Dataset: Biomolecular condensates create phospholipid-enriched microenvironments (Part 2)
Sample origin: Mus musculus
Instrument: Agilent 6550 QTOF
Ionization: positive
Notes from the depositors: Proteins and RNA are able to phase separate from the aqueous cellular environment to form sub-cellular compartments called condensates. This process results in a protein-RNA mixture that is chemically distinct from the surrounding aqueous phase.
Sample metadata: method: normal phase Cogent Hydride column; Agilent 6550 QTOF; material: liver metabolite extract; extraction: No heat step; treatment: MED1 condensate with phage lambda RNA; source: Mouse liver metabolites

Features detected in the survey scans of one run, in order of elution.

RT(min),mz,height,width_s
22.29,60.1,9.5e3,59
22.36,296.1,1.6e4,14
22.51,249.1,1.8e4,178
22.65,306.1,9.0e3,33
22.69,143.1,6.9e3,11
22.80,317.1,1.0e4,27
22.84,517.9,7.3e3,30
22.85,310.1,7.9e3,20
22.89,317.9,1.3e4,111
22.90,121.1,7.6e3,22
22.92,518.9,1.3e4,162
22.92,449.3,5.2e3,9
22.92,558.0,5.0e3,9
22.92,721.9,4.7e3,11
22.94,333.0,1.3e4,125
22.94,306.1,9.1e3,10
22.95,264.0,6.1e3,6
22.95,342.2,5.5e3,11
22.95,461.0,4.9e3,8
22.97,621.9,5.2e3,9
22.98,143.1,7.3e3,20
23.00,279.0,1.0e4,15
23.02,360.0,5.6e3,21
23.02,243.0,5.4e3,7
23.04,319.9,8.6e3,56
23.05,241.0,1.4e4,126
23.05,392.0,1.1e4,97
23.07,514.9,1.4e4,141
23.07,306.1,1.1e4,10
23.07,437.0,6.8e3,30
23.09,279.0,9.0e3,7
23.09,237.0,6.1e3,12
23.09,261.1,5.8e3,9
23.10,622.9,7.1e3,37
23.12,255.0,8.0e3,25
23.13,515.9,8.3e3,58
23.15,462.0,8.0e3,35
23.15,261.0,6.3e3,20
23.18,303.0,1.0e4,78
23.22,539.9,8.1e3,41
23.27,119.1,1.5e4,183
23.27,275.0,8.9e3,43
23.27,331.1,8.2e3,30
23.28,249.1,2.7e4,32
23.28,617.9,1.5e4,162
23.28,187.1,7.6e3,10
23.32,513.9,3.5e4,236
23.35,249.1,2.7e4,11
23.35,327.0,1.9e4,148
23.35,512.9,1.8e4,193
23.35,418.0,1.5e4,142
23.37,339.0,7.3e3,11
23.41,383.3,1.2e4,90
23.43,177.1,3.3e4,128
23.45,362.9,8.7e3,53
23.48,539.9,7.7e3,9
23.50,330.1,3.7e4,56
23.52,616.9,1.0e4,90
23.60,289.0,1.4e4,127
23.60,528.0,1.0e4,88
23.60,461.4,9.8e3,66
23.66,129.1,9.4e3,8
23.70,342.0,1.7e4,142
23.71,436.0,2.3e4,239
23.71,359.0,1.1e4,92
23.75,184.1,1.4e4,163
23.76,236.1,3.1e4,156
23.76,250.0,2.7e4,134
23.78,321.1,3.4e4,215
23.83,317.1,9.8e3,36
23.88,215.0,1.4e4,113
23.88,229.0,1.1e4,106
23.95,217.1,1.0e4,92
23.96,310.1,1.9e4,179
24.01,225.1,1.1e4,107
24.03,357.0,2.2e4,220
24.04,262.0,1.5e4,133
24.09,435.0,1.2e4,128
24.11,222.1,2.0e4,464
24.13,340.0,1.6e4,164
24.16,317.1,9.5e3,6
24.18,372.0,1.6e4,151
24.24,317.1,1.2e4,7
24.26,306.1,1.5e4,106
24.34,317.1,1.2e4,6
24.46,280.0,2.5e4,196
24.46,217.1,9.6e3,11
24.47,279.0,1.4e4,106
24.47,359.0,1.0e4,19
25.09,306.1,1.2e4,11
25.48,247.1,2.6e4,129
25.60,367.2,1.2e4,56
25.83,241.0,1.2e4,27
25.85,177.1,1.1e4,42
26.14,189.1,8.5e3,26
26.16,331.1,1.2e4,31
26.23,225.1,8.5e3,20
26.26,173.1,7.8e3,20
26.31,116.1,6.4e3,15
26.33,133.1,8.4e3,20
